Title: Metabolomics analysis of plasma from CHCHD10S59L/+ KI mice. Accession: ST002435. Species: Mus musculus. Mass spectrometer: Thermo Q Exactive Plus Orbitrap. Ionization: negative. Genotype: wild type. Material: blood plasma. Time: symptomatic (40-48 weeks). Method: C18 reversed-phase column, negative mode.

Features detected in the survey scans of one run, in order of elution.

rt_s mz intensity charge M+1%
519 582.325 2.0e5 - -
519 528.179 1.8e5 - -
519 531.192 5.1e5 - -
519 245.076 3.9e5 - -
519 97.065 2.6e5 - -
519 315.157 2.6e5 - -
519 475.161 2.5e5 - -
519 58.003 2.1e5 - -
519 518.157 9.3e5 - -
519 525.175 4.4e5 - -
519 378.139 3.6e5 - -
519 300.094 3.0e5 - -
519 307.010 5.3e5 - -
519 321.978 5.1e5 - -
519 319.981 4.7e5 - -
519 232.119 4.3e5 - -
519 323.092 3.3e5 - -
519 453.176 3.1e5 - -
519 135.894 2.5e5 - -
519 306.015 2.3e5 - -
519 479.179 2.1e5 - -
520 180.066 4.4e5 - -
520 312.060 2.8e5 - -
520 276.083 2.4e5 - -
520 143.034 2.1e5 - -
520 165.055 4.2e5 - -
520 363.063 7.4e5 - -
520 323.976 2.9e5 - -
521 377.042 1.1e6 1 20
521 270.067 8.6e5 - -
521 405.144 1.9e5 - -
521 338.063 1.8e5 - -
521 338.054 1.6e5 - -
521 201.113 1.6e5 - -
521 246.038 3.2e5 - -
521 306.043 1.6e5 - -
521 133.050 1.6e5 - -
521 160.040 3.8e5 - -
521 113.023 3.4e5 - -
521 186.048 3.3e5 - -
521 298.128 2.7e5 - -
521 364.066 2.1e5 - -
521 384.060 4.6e5 - -
521 282.096 2.4e5 - -
522 390.077 4.6e5 - -
522 315.042 4.0e5 - -
522 215.111 2.4e5 - -
522 167.032 2.8e5 - -
522 276.092 4.0e5 - -
522 452.047 1.6e5 - -
523 233.931 1.6e5 - -
523 601.198 6.7e5 2 55
523 227.092 4.9e5 1 13
523 253.029 3.8e5 1 11
523 223.182 4.2e5 - -
523 231.087 1.7e5 - -
523 260.151 1.6e5 - -
523 117.918 4.9e5 - -
523 138.019 2.5e5 - -
523 153.055 2.3e5 - -
523 198.936 2.2e5 - -
524 170.833 2.2e5 - -
524 193.951 1.6e5 - -
524 170.118 2.3e5 - -
525 240.124 5.9e5 1 13
525 123.080 2.0e5 - -
525 201.889 1.7e5 - -
525 159.056 1.7e5 - -
525 298.128 1.7e5 - -
525 220.061 3.6e5 1 14
525 302.071 3.4e5 - -
525 177.956 2.7e5 - -
525 316.948 2.0e5 - -
525 113.925 1.0e6 - -
525 118.926 3.7e5 - -
525 211.918 2.8e5 - -
525 238.122 6.3e5 1 12
525 61.987 3.9e5 - -
525 224.106 2.8e5 - -
525 217.127 2.2e5 - -
525 235.138 1.8e5 - -
525 219.951 1.8e5 - -
525 136.871 1.6e5 - -
526 172.097 5.3e5 1 12
526 333.120 3.4e5 1 16
526 196.010 6.7e5 - -
526 117.918 5.3e5 - -
526 103.919 5.8e5 - -
526 239.903 2.8e5 - -
526 225.897 2.5e5 - -
527 287.114 2.7e5 1 22
527 454.239 1.6e5 1 28
528 300.157 1.8e5 - -
528 173.925 1.8e5 - -
528 215.092 2.5e5 - -
528 494.178 1.8e5 - -
529 372.194 4.5e5 1 24
529 116.049 4.3e5 - -
529 258.146 4.3e5 1 11
529 232.023 2.2e5 - -
529 266.995 1.7e5 - -
529 197.043 8.0e5 1 9
529 120.044 4.0e5 - -
529 313.152 3.5e5 1 12
529 248.117 2.6e5 - -
529 315.107 2.1e5 - -
529 259.014 2.0e5 - -
530 196.134 2.9e5 1 16
530 116.049 4.9e5 - -
530 174.055 2.7e5 - -
530 101.060 1.9e5 - -
531 188.035 3.9e5 1 13
531 190.051 2.6e5 - -
531 201.113 7.5e5 1 14
531 294.097 3.0e5 1 13
531 274.070 1.7e5 - -
531 184.097 8.1e5 1 12
532 427.219 1.8e5 - -
532 244.119 3.7e5 1 16
533 456.201 3.3e5 1 23
533 310.134 2.0e5 1 28
533 301.130 1.7e5 - -
533 207.066 5.4e5 - -
533 488.228 5.0e5 1 20
533 211.097 1.8e5 - -
533 227.092 4.5e5 - -
533 290.010 2.7e5 - -
534 129.091 4.7e5 1 7
534 109.065 3.9e5 - -
534 294.990 2.9e5 - -
534 393.010 2.0e5 - -
534 334.982 1.7e5 - -
534 245.103 1.7e5 - -
534 391.136 1.0e6 1 16
534 211.038 6.7e5 1 9
534 325.022 5.9e5 1 12
534 304.026 4.4e5 - -
534 413.118 3.8e5 1 18
534 400.083 3.6e5 1 21
534 385.993 2.3e5 1 34
534 256.119 2.2e5 - -
534 231.040 1.8e5 - -
534 273.008 3.5e5 - -
534 253.023 3.0e5 1 13
534 407.100 2.7e5 - -
534 275.008 2.0e5 - -
535 381.107 2.1e5 1 30
535 318.005 9.3e5 1 13
535 385.119 3.1e5 - -
535 118.926 3.5e5 - -
535 240.085 2.3e5 - -
535 331.039 4.8e5 - -
535 285.146 2.0e5 - -
535 279.026 1.7e5 - -
536 100.932 1.8e5 - -
536 201.077 2.6e5 - -
537 243.124 2.2e5 - -
537 206.082 7.1e5 1 15
537 325.177 1.8e5 1 19
538 299.114 1.9e5 - -
538 118.926 3.4e5 - -
538 205.087 2.0e5 1 17
538 103.039 1.8e5 - -
538 229.108 7.7e5 1 14
539 252.086 1.9e5 - -
539 184.097 9.3e5 1 11
539 199.097 2.8e5 - -
540 258.135 9.6e5 - -
540 217.108 5.9e5 1 12
540 225.074 3.1e5 - -
540 202.108 6.4e5 1 11
540 228.124 2.5e5 - -
541 226.108 7.5e5 1 12
541 118.926 3.0e5 - -
542 220.955 5.7e5 - -
542 249.958 2.3e5 - -
542 189.016 7.0e5 1 8
542 250.988 3.3e5 1 13
542 242.140 7.4e5 1 14
543 114.933 5.8e5 - -
543 118.926 3.7e5 - -
543 115.075 3.8e5 - -
543 843.402 1.7e5 - -
543 272.151 1.6e5 - -
544 451.294 1.7e5 1 30
544 257.094 4.5e5 - -
545 144.045 1.9e5 - -
545 218.046 5.9e5 - -
545 130.065 3.3e5 - -
545 197.043 9.0e5 1 10
545 240.028 5.8e5 1 11
546 259.014 1.9e5 - -
546 151.039 5.0e5 1 11
546 118.926 3.2e5 - -
546 245.057 1.8e5 - -
546 317.118 1.6e5 - -
547 127.075 5.5e5 1 10
547 239.054 1.8e5 - -
547 159.102 3.9e5 1 12
547 254.140 2.6e5 1 19
